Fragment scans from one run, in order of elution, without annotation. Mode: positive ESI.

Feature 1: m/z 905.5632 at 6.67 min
355.0604 7
429.0794 7
476.1796 8
537.2448 10
547.2371 9
565.2391 10
566.2562 6
567.2166 48
568.2200 19
569.2190 14
570.2123 6
579.2229 12
580.2242 8
591.2311 7
592.2311 8
593.2391 9
594.2455 9
595.2510 7
607.2548 28
608.2586 22
609.2699 25
610.2652 8
611.2472 6
624.2591 8
625.2650 36
626.2344 30
626.2692 32
627.2380 100
628.2394 36
629.2436 31
630.2400 10
885.5562 7
886.5649 15
887.5672 24
888.5778 12
903.5638 31

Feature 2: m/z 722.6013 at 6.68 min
83.0533 1
104.0341 10
105.0421 8
123.0152 1
147.0939 1
155.0291 1
164.9321 1
179.0480 1
181.1019 1
184.0537 6
191.0870 1
199.1315 1
213.1037 1
223.0760 1
272.1104 1
395.3319 1
420.2072 1
456.3232 1
465.3051 2
599.5776 6
600.5284 4
600.5698 3
603.5276 2
670.4721 2
671.4964 1
685.4362 3
706.4533 3
707.4771 1
719.5191 3
719.6523 18
720.4919 3
720.5483 4
720.6591 17
722.6011 100

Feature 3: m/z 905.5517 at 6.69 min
224.1466 7
355.0633 11
359.0192 7
535.2322 6
538.2574 7
565.2464 8
567.2155 49
568.2170 12
569.2111 15
570.2135 7
577.2441 8
579.2234 12
591.2251 8
591.2651 7
593.2428 10
595.2559 17
597.2418 8
607.2542 24
608.2610 22
609.2696 33
610.2744 12
611.2537 8
625.2655 53
626.2341 29
626.2677 36
627.2408 100
628.2375 36
629.2454 34
630.2451 9
863.5601 6
869.5617 7
886.5671 14
887.5687 28
888.5764 14
903.5650 35
905.5440 77

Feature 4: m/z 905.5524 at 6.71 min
224.1495 10
299.0530 6
535.2388 11
536.2402 9
537.2458 12
538.2499 6
549.2479 6
566.2513 6
567.2145 46
568.2192 17
569.2126 18
579.2216 10
591.2309 7
592.2285 6
593.2415 13
594.2407 9
595.2520 7
607.2521 30
608.2627 21
609.2679 42
610.2709 16
611.2507 7
624.2536 7
625.2643 51
626.2332 23
626.2656 32
627.2404 100
628.2417 36
629.2397 38
630.2385 14
885.5563 8
886.5692 15
887.5709 17
888.5768 10
903.5666 35
905.5431 75

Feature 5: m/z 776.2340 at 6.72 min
73.0143 6
167.0349 9
223.0468 27
224.0471 12
225.0282 12
239.0829 6
281.0329 6
284.9970 22
285.9987 5
297.0709 7
298.0731 5
299.0513 47
300.0507 10
301.0500 6
341.0079 6
355.0612 100
356.0617 30
357.0599 22
359.0200 37
360.0191 12
361.0167 7
371.0927 34
372.0949 10
373.0840 9
415.0293 7
429.0800 21
430.0826 12
431.0845 5
445.1168 8
454.1693 8
456.1638 4
490.1431 5
503.1044 4
773.5859 5
773.7201 4
774.7176 26

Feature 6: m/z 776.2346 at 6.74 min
149.0221 6
167.0353 11
223.0479 30
224.0471 5
225.0278 9
239.0799 4
281.0393 8
284.9984 19
297.0705 14
299.0505 49
300.0530 15
301.0508 8
303.0103 4
341.0078 6
355.0616 100
356.0623 32
357.0598 17
359.0205 36
360.0213 17
361.0183 10
371.0927 33
372.0938 12
373.0858 8
415.0265 5
429.0841 21
430.0847 10
445.1130 8
446.1151 5
503.1025 4
774.7127 18

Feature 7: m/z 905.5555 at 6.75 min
224.1476 9
537.2420 9
538.2509 7
549.2461 9
565.2451 15
566.2536 7
567.2137 49
568.2179 21
569.2094 24
579.2229 9
581.2742 7
591.2302 6
592.2608 9
593.2357 13
594.2413 9
595.2089 7
595.2546 11
606.2496 7
607.2532 35
608.2622 29
609.2692 39
610.2728 17
624.2586 8
625.2652 56
626.2314 29
626.2675 38
627.2406 100
628.2396 42
629.2341 40
630.2460 9
885.5540 9
886.5660 15
887.5697 32
888.5743 20
903.5670 35
905.5452 67

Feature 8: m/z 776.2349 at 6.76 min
73.0139 4
149.0223 5
167.0348 11
223.0474 30
224.0484 6
225.0276 10
281.0388 7
284.9979 23
285.9970 5
297.0702 11
299.0502 58
300.0507 15
301.0478 9
303.0096 4
341.0076 7
355.0616 100
356.0614 32
357.0595 21
358.0580 5
359.0202 43
360.0221 13
361.0187 8
371.0926 36
372.0951 13
373.0807 10
415.0306 5
429.0822 23
430.0845 11
431.0816 6
445.1158 8
446.1126 5
774.7140 12

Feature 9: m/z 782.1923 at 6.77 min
223.0474 4
224.0457 2
225.0410 4
226.0255 2
281.0399 2
285.9984 3
286.9961 3
298.0674 2
299.0481 7
300.0518 3
301.0469 4
343.0063 2
355.0620 7
356.0612 8
357.0597 13
358.0598 7
359.0226 6
359.0612 2
360.0177 3
361.0177 8
371.0949 3
372.0921 4
373.0926 6
374.0941 2
429.0819 2
431.0806 3
432.0815 2
494.1404 2
495.2933 2
506.1874 4
779.5434 3
779.6703 3
779.7456 2
780.5354 2
780.6627 2
782.1910 100

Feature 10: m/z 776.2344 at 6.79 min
149.0227 6
167.0345 14
223.0470 33
224.0479 6
225.0272 12
239.0792 5
281.0395 6
284.9975 25
285.9990 5
297.0710 13
299.0511 54
300.0517 13
301.0486 10
303.0094 4
341.0102 7
355.0611 100
356.0613 34
357.0599 22
358.0594 4
359.0200 45
360.0205 15
361.0176 10
371.0931 35
372.0963 10
373.0792 9
415.0345 6
429.0838 25
430.0832 10
431.0814 5
445.1144 8
774.7133 8

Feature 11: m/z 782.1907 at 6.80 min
168.0354 2
223.0484 3
224.0486 3
225.0455 5
226.0264 2
227.0253 2
281.0388 2
284.9978 4
285.9994 2
299.0518 9
300.0523 10
301.0494 7
355.0609 9
356.0625 15
357.0604 18
358.0585 6
359.0225 6
359.0561 3
360.0210 6
361.0188 7
362.0160 2
363.0145 2
371.0935 2
372.0969 2
373.0933 5
375.0684 2
417.0316 2
430.0825 3
431.0831 2
432.0804 4
456.1617 2
506.1920 4
779.5704 2
779.6602 2
780.6270 2
782.1898 100

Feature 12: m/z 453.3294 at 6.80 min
187.0176 100
188.0215 15
205.0290 9
453.3297 13

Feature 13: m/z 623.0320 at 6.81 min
289.9314 6
331.9442 10
351.9516 7
353.9484 4
393.9638 19
395.9579 4
413.9710 12
415.9667 12
455.9830 17
457.9787 5
475.9895 17
477.9846 32
478.9855 4
540.0038 76
541.0057 10
558.0152 25
623.0311 100

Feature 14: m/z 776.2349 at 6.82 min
149.0222 6
167.0346 8
223.0475 38
224.0479 7
225.0258 11
226.0251 5
281.0381 7
284.9994 25
285.9982 11
297.0718 7
299.0511 59
300.0521 15
301.0511 11
303.0117 6
355.0614 100
356.0624 31
357.0600 25
358.0610 8
359.0190 47
360.0193 18
361.0220 8
371.0930 36
372.0933 9
373.0825 9
415.0305 5
429.0860 24
430.0838 9
431.0841 6
445.1108 9
454.1639 5
456.1661 5
773.5777 7
773.6328 8
773.7158 8
774.6269 5
774.7128 29

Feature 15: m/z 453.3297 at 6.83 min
187.0170 100
188.0209 11
205.0293 11
453.3273 10

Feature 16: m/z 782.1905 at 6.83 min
95.0557 9
105.0420 18
121.0755 13
223.0495 10
226.0358 10
300.0541 9
333.1540 10
355.0560 10
356.0603 22
357.0595 20
358.0581 13
359.0563 13
360.0244 9
362.0200 14
379.1710 9
454.1693 11
456.1675 11
492.1397 17
494.1398 21
506.1888 18
746.4888 9
747.5092 10
778.5224 10
778.6619 13
779.4095 9
779.5040 13
779.5440 15
779.5980 15
779.6752 21
779.7134 25
780.4641 15
780.5424 22
780.6603 29
782.1888 100

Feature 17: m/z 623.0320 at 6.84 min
269.9234 4
289.9315 6
331.9451 10
351.9522 8
393.9642 18
413.9710 12
415.9666 11
455.9832 15
457.9817 5
475.9907 19
477.9865 33
540.0038 79
541.0062 9
558.0153 28
623.0320 100

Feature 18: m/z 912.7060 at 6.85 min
224.1486 2
239.0756 1
262.1290 6
263.1313 1
281.1183 1
366.1815 2
376.2023 3
377.2070 1
479.2721 1
503.3045 4
504.3126 2
558.4489 1
570.2234 1
591.2578 1
603.2243 1
616.3920 5
617.3969 1
629.2447 1
630.2391 1
631.2551 1
635.2415 1
635.2855 1
635.3580 1
636.2653 1
639.2463 1
672.5172 2
673.5309 1
757.5696 1
799.6264 1
800.6416 1
909.5602 1
909.6639 1
910.5637 1
910.6555 1
910.7069 1
912.7068 100

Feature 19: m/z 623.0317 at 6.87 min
289.9316 6
331.9446 9
351.9517 7
353.9475 5
393.9643 17
413.9706 11
415.9662 10
455.9830 15
457.9776 5
475.9901 19
477.9855 28
478.9839 4
540.0040 78
541.0066 9
558.0149 25
623.0317 100

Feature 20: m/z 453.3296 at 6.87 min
187.0174 100
188.0205 13
205.0286 11
453.3305 12

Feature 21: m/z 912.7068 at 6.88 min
224.1465 3
239.0759 1
246.1316 1
262.1283 4
263.1330 1
366.1832 1
376.2008 3
377.1996 1
403.3169 1
474.2870 1
479.2695 1
503.3072 3
504.3002 1
558.4460 1
563.2279 1
585.2667 1
591.2596 1
603.2183 1
616.3983 5
617.4016 3
629.2290 1
630.2435 1
631.2347 1
635.2529 2
636.2529 1
637.2645 1
639.2439 1
651.3171 1
672.5204 2
757.5607 1
799.6161 1
800.6273 1
909.5440 1
909.6700 1
910.6810 1
912.7054 100

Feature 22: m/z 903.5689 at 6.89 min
535.2297 14
537.2457 15
538.2540 12
547.2294 18
548.2352 9
565.2473 24
566.2502 10
567.2140 50
568.2174 15
569.2153 12
591.2167 10
591.2582 11
593.2397 26
594.2437 20
595.2463 9
606.2430 10
607.2545 57
608.2572 36
609.2689 48
610.2751 8
623.2487 11
624.2690 13
625.2653 80
626.2355 31
626.2687 47
627.2380 100
628.2416 27
629.2362 20
630.2376 9
869.5547 7
885.5482 13
886.5589 16
887.5697 31
888.5786 17
901.5793 9
903.5681 66

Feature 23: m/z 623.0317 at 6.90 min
287.9370 4
289.9312 5
290.9160 4
331.9440 9
351.9517 7
353.9475 4
393.9641 19
413.9705 12
415.9673 12
455.9840 16
457.9792 5
475.9905 18
477.9856 33
478.9846 4
540.0048 85
541.0064 10
558.0156 27
623.0319 100

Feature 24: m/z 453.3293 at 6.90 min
187.0175 100
188.0213 13
205.0293 8
226.2012 6
453.3284 11

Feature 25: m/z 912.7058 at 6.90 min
224.1500 2
225.1507 1
239.0750 1
262.1288 3
263.1344 1
281.1148 1
366.1758 1
376.2036 4
479.2650 1
503.3050 3
504.3103 1
558.4468 1
575.2525 1
591.2600 1
616.3914 4
617.3869 1
630.2357 1
631.2390 1
633.2626 1
634.2360 1
635.2729 1
636.2629 1
637.2684 1
639.2481 2
653.2525 1
672.5167 3
673.5279 1
757.5768 1
799.6129 2
800.6243 1
908.5530 1
909.5379 2
909.6624 1
910.5574 1
910.6803 1
912.7065 100

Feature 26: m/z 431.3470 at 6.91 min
81.0381 5
137.0361 11
147.0563 4
149.0383 5
151.0520 46
159.0569 6
161.0368 6
165.0336 24
165.0696 41
166.0742 6
167.0490 100
168.0525 12
175.0535 6
175.0922 4
177.0711 8
179.0495 7
179.0877 6
181.0685 6
189.0695 6
191.0888 5
193.0676 20
203.0883 12
207.0827 25
208.0872 5
221.1035 7
413.3335 4
429.3145 9
431.3452 13

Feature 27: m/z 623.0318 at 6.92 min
269.9243 4
289.9309 6
331.9447 10
351.9520 7
353.9468 5
373.9578 4
393.9641 19
413.9723 12
415.9670 11
455.9841 16
457.9803 5
475.9898 17
477.9863 32
540.0042 85
541.0073 10
558.0152 29
623.0318 100

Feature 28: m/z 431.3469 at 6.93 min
95.0564 6
123.0159 4
137.0353 9
137.0708 5
139.0493 4
151.0528 38
152.0550 5
159.0584 6
161.0382 12
161.0748 4
163.0541 5
165.0341 31
165.0689 46
166.0716 6
167.0500 100
168.0517 10
175.0576 4
177.0700 14
179.0501 12
181.0656 6
189.0697 10
189.1090 5
191.0904 7
193.0684 12
203.0880 10
207.0830 12
217.1038 5
221.1011 6
235.1158 5
429.3102 5
431.3452 16

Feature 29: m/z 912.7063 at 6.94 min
133.0774 1
151.0532 1
224.1487 2
262.1278 7
281.1167 1
366.1889 1
376.2022 5
474.2849 1
479.2667 2
480.2856 1
503.3076 3
558.4504 1
559.4525 1
569.2126 1
586.2698 1
591.2545 2
607.2583 1
616.3889 7
617.4037 2
629.2256 1
630.2412 2
631.2396 2
635.2563 2
636.2596 1
637.2724 1
638.2745 1
639.2663 1
672.5250 3
799.6183 1
800.6310 1
909.5499 3
909.6554 1
909.6973 1
910.5505 2
910.6650 2
912.7069 100

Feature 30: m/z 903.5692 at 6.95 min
486.1650 6
520.2423 6
521.2488 5
537.2411 8
538.2520 11
547.2328 23
548.2382 11
549.2411 6
565.2449 15
566.2434 8
567.2161 42
568.2184 14
569.2158 14
575.2271 7
591.2260 8
593.2407 50
594.2424 17
595.2434 7
597.2724 5
605.2377 5
606.2486 9
607.2556 69
608.2573 29
609.2499 10
623.2523 10
624.2578 17
625.2654 100
626.2633 35
627.2377 93
628.2411 34
629.2363 20
885.5573 18
886.5613 13
887.5648 9
901.5540 8
903.5674 65

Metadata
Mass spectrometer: impact HD
Run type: blank
Data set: Moorena bouillonii extracts
